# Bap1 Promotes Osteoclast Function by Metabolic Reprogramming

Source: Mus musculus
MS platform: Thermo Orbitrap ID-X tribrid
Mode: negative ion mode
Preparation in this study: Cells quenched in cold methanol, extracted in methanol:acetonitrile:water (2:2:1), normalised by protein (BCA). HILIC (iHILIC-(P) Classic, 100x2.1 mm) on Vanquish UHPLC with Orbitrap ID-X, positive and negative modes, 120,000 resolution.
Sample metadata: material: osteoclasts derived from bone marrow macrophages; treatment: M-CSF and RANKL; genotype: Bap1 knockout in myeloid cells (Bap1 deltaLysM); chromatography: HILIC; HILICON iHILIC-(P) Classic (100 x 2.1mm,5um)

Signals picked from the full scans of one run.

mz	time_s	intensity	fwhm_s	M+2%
649.100	488	4.1e3	9	-
333.028	488	4.1e3	5	-
100.004	488	3.9e3	9	-
186.114	488	3.8e3	9	-
146.046	488	3.8e3	13	-
236.106	488	3.8e3	20	-
150.056	488	3.7e3	64	-
68.127	488	3.3e3	9	-
327.309	488	3.2e3	13	-
169.098	488	3.2e3	43	-
103.015	488	3.1e3	16	-
84.009	488	3.1e3	18	-
380.015	488	2.7e3	9	-
245.094	488	2.6e3	16	-
155.071	488	2.6e3	20	-
68.127	488	2.5e3	9	-
117.046	488	2.4e3	14	-
76.268	488	2.3e3	7	-
138.020	488	2.3e3	16	-
160.061	488	2.3e3	20	-
199.134	488	2.0e3	13	-
68.996	488	1.9e3	14	-
84.028	488	1.7e3	14	-
158.061	488	1.7e3	14	-
151.040	488	1.6e3	48	-
123.020	488	1.6e3	26	-
169.062	488	1.5e3	66	-
145.087	488	1.5e3	14	-
156.057	488	1.5e3	18	-
67.030	488	1.4e3	13	-
145.062	488	1.4e3	22	-
109.029	488	1.3e3	26	-
115.051	490	1.1e4	33	-
554.122	490	1.1e4	9	-
68.017	490	6.2e3	7	-
129.056	490	5.7e3	185	-
125.036	490	4.9e3	20	-
270.813	490	4.9e3	16	-
820.746	490	4.4e3	7	-
269.249	490	4.4e3	18	-
205.160	490	4.0e3	186	-
809.086	490	3.8e3	14	-
143.071	490	3.2e3	142	-
133.041	490	2.9e3	18	-
142.041	490	2.8e3	52	-
107.025	490	2.7e3	30	-
514.670	490	2.6e3	5	-
179.054	490	2.6e3	14	-
132.020	490	2.5e3	89	-
136.052	490	2.4e3	20	-
248.973	490	2.3e3	18	-
149.047	490	2.2e3	43	-
271.228	490	2.2e3	18	-
122.044	490	1.8e3	54	-
165.067	490	1.7e3	18	-
162.031	490	1.7e3	43	-
174.986	490	1.6e3	14	-
122.036	490	1.6e3	26	-
129.092	490	1.5e3	24	-
184.061	490	1.5e3	20	-
166.051	490	1.4e3	14	-
115.015	490	1.4e3	16	-
170.046	490	1.4e3	69	-
158.036	490	1.3e3	20	-
192.067	490	1.3e3	28	-
67.906	492	2.8e4	7	-
91.030	492	1.8e4	41	-
86.975	492	6.9e3	9	-
353.004	492	5.8e3	7	-
133.052	492	1.9e3	19	-
192.022	494	7.7e3	17	-
478.043	494	1.6e3	9	-
101.024	495	1.0e4	13	-
78.959	495	9.5e3	35	-
640.140	495	4.0e3	9	-
191.015	499	9.3e3	15	-
173.009	499	5.9e3	15	-
825.911	499	3.3e3	8	-
639.143	499	2.1e3	8	-
826.080	499	1.9e3	15	-
388.966	499	1.9e3	9	-
319.066	499	1.7e3	9	-
136.001	499	1.5e3	8	-
216.020	499	1.5e3	8	-
191.038	499	1.3e3	11	-
87.009	501	2.4e4	48	-
191.016	501	1.4e4	15	-
191.025	501	1.0e4	11	-
129.019	501	9.9e3	17	-
212.989	501	9.2e3	11	-
147.030	501	8.3e3	21	-
126.989	501	6.9e3	11	-
217.016	501	5.5e3	11	-
168.999	501	4.8e3	13	-
174.952	501	4.7e3	21	-
95.006	501	4.2e3	8	-
231.000	501	3.1e3	11	-
213.002	501	2.6e3	9	-
388.953	501	2.4e3	8	-
273.011	501	2.2e3	9	-
214.987	501	1.4e3	8	-
564.933	501	1.3e3	8	-
604.072	503	7.7e3	9	-
191.012	503	2.4e3	11	-
191.032	503	1.9e3	13	-
372.971	503	1.5e3	9	-
121.041	505	1.4e4	22	-
294.994	505	1.1e4	15	-
191.025	505	1.0e4	15	-
442.018	505	8.4e3	8	-
573.120	505	4.2e3	8	-
363.036	505	3.1e3	8	-
293.998	505	3.1e3	15	-
363.034	505	3.1e3	11	-
366.983	505	2.2e3	13	-
189.041	505	1.4e3	32	-
395.549	505	1.4e3	9	-
94.001	505	1.3e3	134	-
191.027	507	6.4e3	15	-
156.950	507	4.5e3	11	-
159.894	507	1.9e3	15	-
160.893	507	1.8e3	32	-
181.014	507	1.6e3	8	-
116.929	509	2.0e4	17	-
653.585	509	5.0e3	11	-
482.963	509	4.6e3	11	-
158.950	509	4.3e3	132	-
477.049	509	3.3e3	11	-
162.893	509	3.2e3	15	-
156.895	509	2.1e3	15	-
133.051	509	1.3e3	47	-
196.939	511	3.4e4	23	-
78.959	511	1.1e4	11	-
176.961	511	8.3e3	122	-
174.965	511	1.9e3	24	-
199.957	511	1.8e3	21	-
654.087	511	1.5e3	9	-
535.084	512	7.1e3	11	-
622.068	512	3.6e3	7	-
316.035	512	3.4e3	13	-
611.148	512	2.4e3	19	-
161.009	512	1.5e3	15	-
106.965	512	1.4e3	52	-
454.022	512	1.2e3	13	-
86.975	514	1.5e4	24	-
91.024	514	2.1e3	32	-
653.086	514	1.2e3	13	-
91.040	516	9.5e3	15	-
88.988	516	7.0e3	160	-
94.990	516	3.4e3	43	-
205.035	516	1.8e3	11	-
476.003	516	1.4e3	13	-
160.040	516	1.2e3	61	-
100.986	518	1.6e4	13	-
174.961	518	6.4e3	59	-
138.935	518	5.4e3	84	-
653.093	518	2.2e3	11	-
156.030	518	1.4e3	90	-
724.826	518	1.2e3	19	-
239.932	518	1.2e3	82	-
258.183	520	3.5e3	11	-
216.934	520	2.7e3	112	-
133.052	520	1.9e3	78	-
199.957	520	1.9e3	32	-
214.937	522	1.9e4	107	-
166.054	522	1.6e4	57	-
101.024	522	1.3e4	40	-
96.977	522	6.1e3	28	-
174.962	522	5.5e3	26	-
156.951	522	4.2e3	24	-
98.967	522	4.2e3	34	-
372.890	522	3.1e3	105	-
272.934	522	2.4e3	47	-
117.004	522	1.7e3	57	-
481.979	522	1.4e3	8	-
134.895	522	1.3e3	13	-
134.047	524	1.8e4	41	-
91.040	524	1.2e4	13	-
200.953	524	8.4e3	118	-
114.936	524	5.8e3	32	-
256.947	524	5.2e3	193	-
621.571	524	2.3e3	8	-
352.925	524	1.5e3	28	-
236.920	524	1.4e3	57	-
374.866	524	1.3e3	30	-
338.989	526	1.1e4	13	-
392.877	526	4.8e3	59	-
272.924	526	2.9e3	32	-
476.559	526	2.8e3	8	-
642.065	526	2.7e3	11	-
345.001	526	1.7e3	8	-
87.009	527	1.2e4	9	-
107.934	527	4.1e3	363	-
642.071	527	2.6e3	15	-
572.813	527	1.8e3	30	-
130.087	529	1.8e4	11	-
526.886	529	6.7e3	53	-
497.052	529	3.2e3	11	-
327.844	529	1.8e3	23	-
111.045	529	1.7e3	141	-
